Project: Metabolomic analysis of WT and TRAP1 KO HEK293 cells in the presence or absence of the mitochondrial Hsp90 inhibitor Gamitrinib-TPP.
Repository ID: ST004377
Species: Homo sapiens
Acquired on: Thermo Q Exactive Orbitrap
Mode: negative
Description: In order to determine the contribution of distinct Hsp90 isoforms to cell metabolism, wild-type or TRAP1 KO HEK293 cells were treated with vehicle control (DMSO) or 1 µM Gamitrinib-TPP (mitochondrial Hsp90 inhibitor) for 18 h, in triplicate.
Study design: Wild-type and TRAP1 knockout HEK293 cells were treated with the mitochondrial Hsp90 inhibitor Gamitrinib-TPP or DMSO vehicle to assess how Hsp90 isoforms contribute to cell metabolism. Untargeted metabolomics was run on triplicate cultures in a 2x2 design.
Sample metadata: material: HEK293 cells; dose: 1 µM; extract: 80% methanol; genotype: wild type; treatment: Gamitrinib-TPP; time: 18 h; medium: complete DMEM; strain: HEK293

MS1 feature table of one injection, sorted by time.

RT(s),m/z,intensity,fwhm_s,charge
1122,283.029,7.7e4,126,-
1122,557.177,6.5e4,15,2
1122,222.028,6.2e4,141,-
1122,234.922,6.1e4,85,-
1122,291.028,5.5e4,196,-
1122,371.869,3.6e4,81,-
1122,466.870,3.3e4,61,-
1122,486.877,3.0e4,81,-
1124,250.948,5.7e4,120,-
1124,562.860,4.9e4,64,-
1125,223.020,3.2e5,214,-
1125,116.973,1.1e5,250,-
1125,180.018,3.7e4,78,-
1125,114.936,2.7e4,69,-
1126,328.925,1.7e5,128,-
1126,196.971,2.7e4,94,-
1126,89.022,2.7e4,60,-
1128,143.021,5.8e4,352,-
1128,151.061,5.7e4,372,-
1128,142.996,5.2e4,254,-
1129,310.957,2.7e4,81,-
1130,211.931,4.2e4,86,-
1132,137.004,1.8e5,124,-
1132,209.934,1.2e5,85,-
1132,288.909,1.1e5,82,-
1132,347.919,5.3e4,74,-
1132,449.105,5.3e4,17,-
1132,328.985,4.4e4,89,-
1132,287.912,4.2e4,74,-
1132,254.883,3.9e4,34,-
1132,313.931,3.4e4,58,-
1132,212.929,3.3e4,77,-
1133,181.010,1.5e5,241,-
1133,488.906,6.1e4,85,-
1133,391.021,6.0e4,370,-
1133,334.969,4.7e4,107,-
1133,136.936,2.8e4,22,-
1134,154.948,3.7e5,5,-
1134,214.981,1.1e5,131,-
1134,263.036,1.0e5,135,-
1134,292.959,9.2e4,128,-
1134,534.888,3.7e4,90,-
1134,252.884,3.4e4,26,-
1134,364.889,3.3e4,29,-
1136,286.912,2.2e5,85,-
1136,269.942,1.3e5,85,1
1136,172.966,3.3e4,29,-
1136,76.970,2.9e4,17,-
1136,434.929,2.8e4,75,-
1137,155.009,3.7e4,44,-
1137,248.974,2.7e4,24,-
1138,246.981,1.2e5,92,-
1138,204.971,7.0e4,120,-
1138,388.892,6.4e4,111,-
1138,141.024,3.9e4,16,-
1138,446.964,3.8e4,98,-
1246,201.026,3.4e5,4,1
1246,217.003,2.7e5,4,1
1246,172.958,2.7e5,8,-
1246,116.929,2.2e5,7,-
1246,178.973,8.4e4,4,-
1246,157.012,8.2e4,4,-
1246,174.947,6.0e4,8,-
1246,143.992,5.2e4,4,-
1246,173.007,5.0e4,4,-
1246,181.948,4.5e4,7,-
1246,236.993,4.4e4,7,-
1246,232.979,4.4e4,12,-
1246,232.925,4.1e4,4,-
1246,156.991,4.1e4,7,-
1246,175.025,3.9e4,8,-
1246,176.984,3.7e4,12,-
1246,283.029,3.3e4,4,-
1246,254.961,3.1e4,7,-
1246,174.993,3.0e4,7,-
1246,158.939,2.8e4,4,-
1247,165.986,9.6e4,8,-
1247,94.981,6.6e4,6,-
1247,239.060,2.7e4,7,-
1248,96.970,1.7e5,12,-
1248,182.964,1.6e5,12,-
1248,99.020,6.1e4,8,-
1248,89.043,5.7e4,8,-
1248,184.961,4.8e4,11,-
1248,126.965,4.5e4,6,-
1248,349.979,4.3e4,7,-
1248,196.985,4.1e4,7,-
1250,103.004,2.5e5,10,1
1250,83.025,2.5e5,8,-
1250,155.002,1.7e5,8,-
1250,72.993,1.6e5,11,1
1250,114.020,1.5e5,11,1
1250,149.009,1.0e5,8,1
1250,85.004,9.4e4,10,-
1250,102.020,8.8e4,11,-
1250,88.988,8.3e4,7,-
1250,96.009,7.6e4,11,-
1250,87.009,7.2e4,11,-
1250,132.030,6.5e4,7,-
1250,116.036,6.3e4,8,-
1250,115.004,6.0e4,8,1
1250,89.996,5.3e4,10,-
1250,103.999,5.0e4,12,-
1250,112.004,4.9e4,7,1
1250,118.999,4.9e4,6,-
1250,89.025,4.7e4,11,-
1250,111.020,4.7e4,7,1
1250,130.015,4.6e4,10,-
1250,73.030,4.5e4,6,-
1250,100.004,4.5e4,8,-
1250,113.036,4.2e4,6,-
1250,90.020,3.9e4,11,1
1250,145.963,3.6e4,14,-
1250,191.020,3.5e4,8,-
1250,118.015,3.4e4,11,-
1250,125.036,3.1e4,14,-
1250,139.002,2.8e4,8,-
1250,148.025,2.7e4,7,-
1254,194.906,7.4e4,6,-
1255,384.972,1.9e5,14,1
1255,128.036,6.8e4,14,1
1255,166.994,6.4e4,14,-
1255,111.020,5.5e4,11,-
1255,113.036,4.3e4,7,-
1255,168.990,4.2e4,14,-
1255,126.965,3.5e4,7,-
1255,73.030,3.0e4,6,-
1259,83.025,3.5e5,5,-
1259,99.020,6.0e4,4,-
1259,116.035,4.2e4,5,-
1261,155.002,3.6e5,8,1
1261,242.986,2.1e5,8,-
1261,119.035,1.9e5,7,1
1261,94.981,1.9e5,7,-
1261,84.009,9.2e4,7,-
1261,97.041,8.6e4,7,1
1261,89.025,8.2e4,6,-
1261,88.004,6.8e4,7,-
1261,86.025,6.6e4,7,-
1261,244.983,6.5e4,8,-
1261,88.988,5.9e4,5,-
1261,95.025,4.9e4,7,-
1261,74.025,4.7e4,7,-
1261,108.021,3.6e4,7,-
1261,82.030,3.0e4,10,-
1261,91.030,2.9e4,8,-
1261,112.986,2.7e4,7,-
1262,172.958,1.7e5,6,-
1262,85.004,1.3e5,6,-
1262,106.041,7.8e4,10,-
1262,99.020,7.3e4,6,-
1262,109.041,6.8e4,8,-
1262,107.025,5.7e4,8,-
1262,122.036,4.6e4,10,-
1262,99.007,4.3e4,7,-
1262,78.959,2.7e4,7,-
1265,255.233,1.6e5,10,-
1265,148.052,2.7e4,11,-
1269,384.972,2.7e5,6,-
1269,194.906,2.0e5,8,-
1269,283.265,1.5e5,11,-
1269,166.994,1.3e5,6,1
1269,116.929,1.2e5,6,-
1269,146.966,1.1e5,6,-
1269,232.925,1.0e5,6,-
1269,174.947,9.1e4,6,-
1269,232.979,7.7e4,6,-
1269,201.026,6.0e4,12,-
1269,178.973,5.4e4,12,-
1269,137.036,5.1e4,16,-
1269,217.003,4.6e4,7,-
1269,173.958,4.4e4,12,1
1269,154.948,4.3e4,8,-
1269,181.948,3.8e4,12,-
1269,195.906,3.4e4,8,-
1269,176.984,3.3e4,8,-
1269,252.925,3.3e4,10,-
1269,194.947,3.3e4,6,-
1269,174.955,3.3e4,7,-
1269,349.979,3.2e4,7,-
1269,254.962,3.1e4,7,-
1269,310.903,3.0e4,11,-
1272,99.020,3.0e4,11,-
1274,83.025,3.6e5,7,-
1274,75.009,2.1e5,8,-
1274,119.035,1.9e5,7,-
1274,89.025,7.1e4,7,-
1274,88.004,6.5e4,10,-
1274,102.020,6.1e4,7,-
1274,97.041,5.8e4,7,-
1274,72.993,5.5e4,7,-
1274,103.004,5.3e4,7,-
1274,96.009,5.1e4,7,-
1274,92.026,4.5e4,7,-
1274,107.025,4.3e4,7,-
1276,117.020,1.2e5,7,-
1277,126.965,2.9e4,10,-
1280,194.906,2.3e5,5,-
1280,116.929,1.0e5,21,-
1280,146.966,6.6e4,11,-
